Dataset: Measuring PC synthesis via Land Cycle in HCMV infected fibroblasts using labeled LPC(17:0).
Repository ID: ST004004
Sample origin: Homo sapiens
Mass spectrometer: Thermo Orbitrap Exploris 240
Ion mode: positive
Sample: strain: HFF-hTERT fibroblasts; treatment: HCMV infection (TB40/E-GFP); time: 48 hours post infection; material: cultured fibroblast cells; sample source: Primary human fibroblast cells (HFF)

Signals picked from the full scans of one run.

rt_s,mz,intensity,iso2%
521,746.6653,3.0e5,-
521,684.6495,1.8e5,-
521,666.6867,1.3e5,-
521,565.5189,1.3e5,-
521,341.3049,1.3e5,-
521,605.5116,8.6e4,-
521,760.6214,8.3e4,-
521,702.5426,6.0e4,-
521,660.5535,5.6e5,-
521,655.5981,5.4e5,-
521,382.3316,3.6e5,-
521,354.3002,3.2e5,-
521,725.6761,2.4e5,-
521,697.6445,1.8e5,-
521,924.7038,1.7e5,-
521,790.6546,1.5e5,-
521,283.2630,1.4e5,-
521,645.5447,1.2e5,-
521,806.6027,1.1e5,-
522,808.6653,1.8e5,-
522,946.6861,9.3e4,-
522,896.6341,6.5e4,-
523,784.6208,2.4e5,24
523,846.6802,1.1e5,-
523,892.7584,9.2e4,-
523,672.6287,8.8e4,-
523,767.5770,6.8e4,-
524,1002.7803,8.7e4,-
524,548.5039,7.9e4,-
525,844.6682,2.5e5,-
525,688.5870,1.1e5,-
526,706.6129,3.1e5,-
526,916.6774,1.7e5,-
526,689.5869,1.2e5,-
526,874.7483,6.1e4,-
526,814.7112,2.8e5,-
526,836.6938,2.6e5,-
526,874.6518,1.5e5,-
526,660.6286,1.3e5,-
526,830.6628,1.3e5,-
526,682.6101,1.0e5,-
526,819.7116,1.0e5,-
526,791.6582,8.7e4,-
526,517.4468,6.2e4,-
527,802.6314,6.3e5,17
527,892.6778,4.5e5,-
527,642.6183,1.6e5,-
527,838.1826,1.4e5,-
528,905.6680,5.0e5,16
528,824.6134,2.7e5,-
528,918.6544,1.4e5,-
528,899.6513,1.3e5,-
528,1443.4021,9.7e4,-
528,841.6961,9.6e4,-
528,896.6436,8.8e4,-
528,846.5949,7.7e4,-
528,914.6604,6.8e4,-
529,749.7292,4.1e5,-
529,648.6091,4.0e5,-
529,721.5946,2.7e5,-
529,709.7177,2.5e5,-
529,636.6286,1.7e5,-
529,716.6394,1.6e5,-
529,973.6556,1.4e5,-
529,664.6238,1.3e5,-
529,681.6023,1.2e5,-
529,752.5582,1.0e5,-
529,875.6551,9.0e4,-
529,774.5420,6.3e4,-
530,850.6284,2.3e5,-
530,586.5920,2.3e5,-
530,660.5687,1.9e5,-
530,848.6940,1.3e5,-
530,834.6362,1.1e5,-
530,1235.3614,8.2e4,-
530,1041.6434,6.8e4,-
530,935.6481,6.2e4,-
530,828.6467,6.5e5,-
530,663.4957,6.3e5,-
530,426.3658,5.1e5,-
530,863.6964,2.9e5,-
530,922.6586,1.9e5,-
530,826.7122,1.1e5,-
530,900.6537,1.0e5,-
530,872.6103,9.9e4,-
530,601.4860,9.2e4,-
531,724.6444,3.6e5,-
531,625.5398,2.6e5,-
531,895.6392,2.5e5,-
531,664.5871,2.2e5,-
531,715.5088,1.9e5,-
531,732.6283,1.6e5,-
531,1272.0556,1.0e5,-
531,225.1961,8.1e4,-
531,642.3423,6.9e4,-
532,686.5841,7.0e5,-
532,638.6078,5.5e5,-
532,1295.1447,3.3e5,-
532,761.7288,3.2e5,-
532,669.5771,3.0e5,-
532,692.6350,2.3e5,-
532,739.7279,1.9e5,-
532,264.2685,1.5e5,-
532,882.6542,1.4e5,-
532,974.6589,9.1e4,-
532,514.3948,8.7e4,-
532,880.6771,8.1e4,-
532,722.5268,7.1e4,-
532,816.5743,6.4e4,-
532,396.3320,6.1e4,-
533,1318.2326,6.6e5,-
533,640.6236,5.2e5,-
533,774.7484,5.1e5,-
533,692.6657,4.7e5,-
533,707.7017,4.0e5,-
533,702.5428,3.9e5,-
533,673.6295,3.7e5,-
533,721.7174,3.5e5,-
533,850.6674,3.2e5,-
533,1297.2546,3.2e5,-
533,826.6682,3.1e5,-
533,733.6981,3.0e5,-
533,789.7601,3.0e5,-
533,747.7330,2.5e5,-
533,688.6400,2.3e5,-
533,800.6521,2.2e5,-
533,918.6935,2.1e5,-
533,509.4565,2.0e5,-
533,695.6101,1.9e5,-
533,738.5977,1.9e5,-
533,714.6166,1.8e5,-
533,856.6781,1.7e5,-
533,793.7549,1.7e5,-
533,1244.0601,1.4e5,-
533,810.6368,1.4e5,-
533,654.6389,1.3e5,-
533,1060.8867,1.1e5,-
533,747.7139,1.0e5,-
533,817.7915,1.0e5,-
533,660.5913,9.6e4,-
533,822.6807,8.0e4,-
533,569.3665,7.7e4,-
533,427.3689,7.6e4,-
533,492.4261,7.5e4,-
533,842.6993,6.7e4,-
533,402.2083,6.4e4,-
534,552.5712,6.2e5,-
534,1267.1487,5.7e5,42
534,712.5811,1.5e5,-
534,663.5334,1.1e5,-
534,420.2188,7.5e4,-
534,832.6182,6.8e4,-
535,341.3049,7.5e5,-
535,684.6494,7.2e5,16
535,1216.0640,6.2e5,42
535,656.6183,6.2e5,-
535,313.2736,4.1e5,-
535,742.6713,2.2e5,-
535,766.6549,1.8e5,-
535,658.5780,1.8e5,-
535,597.5449,1.7e5,-
535,660.6139,1.6e5,-
535,767.6580,1.5e5,-
535,1009.8029,1.3e5,-
535,677.4851,1.3e5,-
535,628.5873,1.1e5,-
535,780.5515,9.5e4,-
535,429.2401,6.4e4,-
535,792.5893,6.1e4,-
535,687.5139,3.0e5,-
535,696.6493,1.7e5,-
535,864.6997,1.6e5,-
535,744.7070,1.1e5,-
535,876.7030,1.1e5,-
535,679.4302,1.1e5,-
535,380.3523,7.9e4,-
535,850.7481,7.2e4,-
536,579.5821,2.4e5,-
536,852.6464,1.2e5,-
536,730.6128,1.2e5,-
536,784.6654,1.2e5,-
536,824.6965,7.6e4,-
536,725.3653,6.4e4,-
537,776.5581,1.5e5,-
537,680.7026,8.0e4,-
537,748.5271,6.2e4,-
538,606.6183,4.7e5,-
538,728.5582,9.6e4,-
538,594.5819,9.3e4,-
538,603.5335,8.9e4,-
539,664.5872,4.7e5,-
539,669.5426,3.7e5,-
539,646.6107,2.4e5,-
539,748.6807,2.3e5,-
539,725.7491,9.2e4,-
539,776.6527,6.7e4,-
539,645.5426,6.9e5,-
539,668.6551,2.0e5,-
539,339.2893,1.1e5,-
539,661.5166,8.2e4,-
539,690.6368,6.8e4,-
539,710.6650,6.1e4,-
540,656.6337,6.3e5,-
540,674.6440,5.5e5,-
540,605.5503,5.2e5,-
540,740.6759,4.9e5,13
540,724.6810,4.2e5,-
540,696.6257,2.7e5,-
540,691.5269,1.9e5,-
540,665.5692,1.3e5,-
540,775.7641,1.2e5,-
540,725.5306,8.5e4,-
540,358.3679,7.5e4,-
540,743.5404,6.5e4,-
540,624.5925,6.0e4,-
541,894.6937,3.5e5,-
541,752.5581,2.9e5,-
541,818.7200,2.4e5,-
541,932.6701,2.1e5,-
541,752.6757,1.7e5,-
541,827.6716,1.6e5,-
541,690.6027,8.3e4,-
541,653.5711,6.3e4,-
541,954.6524,6.1e4,-
541,903.7230,6.0e4,-
542,509.4564,3.9e5,-
542,792.6705,1.7e5,-
542,654.6156,1.2e5,-
542,733.7540,1.0e5,-
543,737.7491,4.0e5,-
543,672.6262,4.0e5,-
543,751.7647,1.9e5,-
543,839.6984,9.3e4,-
543,777.7605,8.6e4,-
543,676.6399,7.4e4,-
543,607.4334,6.6e4,-
543,835.5260,6.0e4,-
544,862.7094,1.9e5,-
544,840.7274,1.8e5,-
544,808.6183,1.2e5,-
544,708.6285,1.2e5,-
544,763.7452,1.2e5,-
544,902.7196,9.9e4,-
544,647.5590,7.6e4,-
544,723.7335,7.4e4,-
544,810.6812,6.4e4,-
544,829.7149,3.9e5,17
544,786.6361,1.7e5,-
544,819.7223,8.7e4,-
544,607.5661,8.4e4,-
544,851.6964,6.9e4,-
544,926.7197,6.8e4,-
545,844.6782,5.4e5,20
545,802.6679,1.8e5,27
545,876.6830,1.3e5,-
545,876.7638,1.0e5,-
545,958.6858,6.0e4,-
545,716.5585,6.0e4,-
546,644.6338,7.0e5,10
546,662.6444,6.1e5,9
546,763.7643,1.4e5,-
546,639.6397,7.5e4,-
546,296.2947,7.3e4,-
547,681.6864,5.2e5,12
547,324.3260,2.3e5,-
547,667.6711,1.0e5,-
547,671.5584,9.0e4,-
547,678.6026,8.5e4,-
547,834.6342,8.4e4,-
547,818.6638,6.7e4,-
547,750.6965,6.5e4,-
548,602.5482,2.2e5,-
548,621.6290,1.5e5,-
549,812.6522,1.8e5,-
549,633.5427,8.8e4,-
549,712.6812,8.7e4,-
549,628.5874,6.7e4,-
549,684.6276,4.7e5,13
549,649.5917,4.0e5,-
549,767.7229,3.6e5,15
549,666.6030,3.4e5,-
549,382.3316,2.0e5,-
549,683.6292,1.9e5,-
549,688.5846,1.7e5,-
549,593.5504,1.3e5,-
549,689.5849,1.2e5,-
549,311.2944,6.9e4,-
549,753.7071,6.9e4,-
550,631.6134,7.6e4,-
551,872.6999,1.7e5,-
551,620.6339,7.0e4,-
553,853.6863,1.6e5,-
553,724.5271,1.2e5,-
553,638.6446,1.1e5,-
553,946.6859,1.0e5,-
553,830.6626,7.0e5,14
553,852.6445,3.2e5,13
554,874.6261,1.8e5,-
554,600.6078,7.9e4,-
554,829.6871,7.7e4,-
555,871.6968,4.8e5,-
555,945.7125,6.3e4,-
556,878.6986,2.4e5,-
556,856.6780,1.5e5,-
556,1048.8141,1.1e5,-
556,902.6985,8.2e4,-
556,594.5822,8.0e4,-
557,614.6232,5.0e5,-
557,688.5999,4.6e5,-
557,1322.2644,3.8e5,-
557,776.7642,3.5e5,-
557,694.6815,2.9e5,-
557,763.7445,2.6e5,-
557,852.6831,2.4e5,-
557,675.6456,2.3e5,-
557,709.7176,2.2e5,-
557,740.6134,2.1e5,-
557,694.6508,1.8e5,-
557,791.7760,1.7e5,-
557,716.6324,1.6e5,-
557,749.7484,1.6e5,-
557,735.7138,1.4e5,-
557,795.7710,1.4e5,-
557,723.7332,1.4e5,-
557,697.6265,1.3e5,-
557,750.5425,1.2e5,-
557,736.7174,1.2e5,-
557,1062.9022,1.1e5,-
557,714.5963,1.1e5,-
557,690.6557,1.0e5,-
557,754.5741,9.3e4,-
557,730.5853,9.2e4,-
557,757.6031,8.7e4,-
557,878.6601,7.4e4,-
557,1030.8041,6.9e4,-
557,734.5963,6.7e4,-
558,780.5505,2.6e5,-
558,828.6835,1.2e5,-
558,944.7094,1.1e5,-
558,768.6707,6.9e4,-
558,730.5738,6.4e4,-
558,679.4302,4.1e5,-
558,921.7122,2.2e5,-
558,844.7336,1.6e5,-
558,897.7127,1.6e5,-
558,806.2346,6.4e4,-
559,803.7754,1.1e5,-
559,724.6392,7.1e4,-
560,698.6417,7.2e5,17
560,777.7798,3.1e5,-
560,691.5267,2.8e5,-
560,743.5402,1.4e5,-
560,653.5712,1.2e5,-
560,692.6182,9.9e4,-
560,702.6555,7.6e4,-
561,712.6445,7.4e5,13
561,752.6754,1.8e5,-
561,697.6079,1.5e5,-
561,288.9219,7.1e4,-
562,580.6026,3.2e5,-
562,896.7097,2.3e5,-
562,1272.1276,7.2e5,39
562,684.6494,7.2e5,-
562,715.5453,4.0e5,-
562,843.7303,3.1e5,-
562,920.7090,2.8e5,-
562,698.6647,2.3e5,-
562,724.6810,2.2e5,-
562,770.7025,2.2e5,-
562,669.6135,2.2e5,-
562,686.6091,1.9e5,-
562,625.5763,1.8e5,-
562,1300.1230,1.8e5,53
562,705.5165,1.7e5,-
562,783.5323,1.6e5,-
562,1037.8341,1.4e5,-
562,879.7020,1.4e5,-
562,691.5643,1.4e5,-
562,656.6184,1.4e5,-
562,732.5361,1.3e5,-
562,784.7181,1.2e5,-
562,620.5611,1.1e5,-
562,769.7069,9.7e4,-
562,709.5288,7.4e4,-
562,286.3015,7.2e4,-
563,822.6721,8.6e4,-
563,902.8146,7.6e4,-
563,462.2658,6.0e4,-
564,845.7367,6.3e4,-
565,846.2913,6.5e5,52
565,735.7697,1.5e5,-
565,884.7093,8.9e4,-
565,960.7015,6.3e4,-
566,656.6314,1.3e5,-
567,674.6417,1.9e5,-
567,753.7799,1.1e5,-
567,928.7586,7.4e4,-
567,794.6050,5.9e4,-
567,689.5839,1.5e5,-
567,367.3359,1.1e5,-
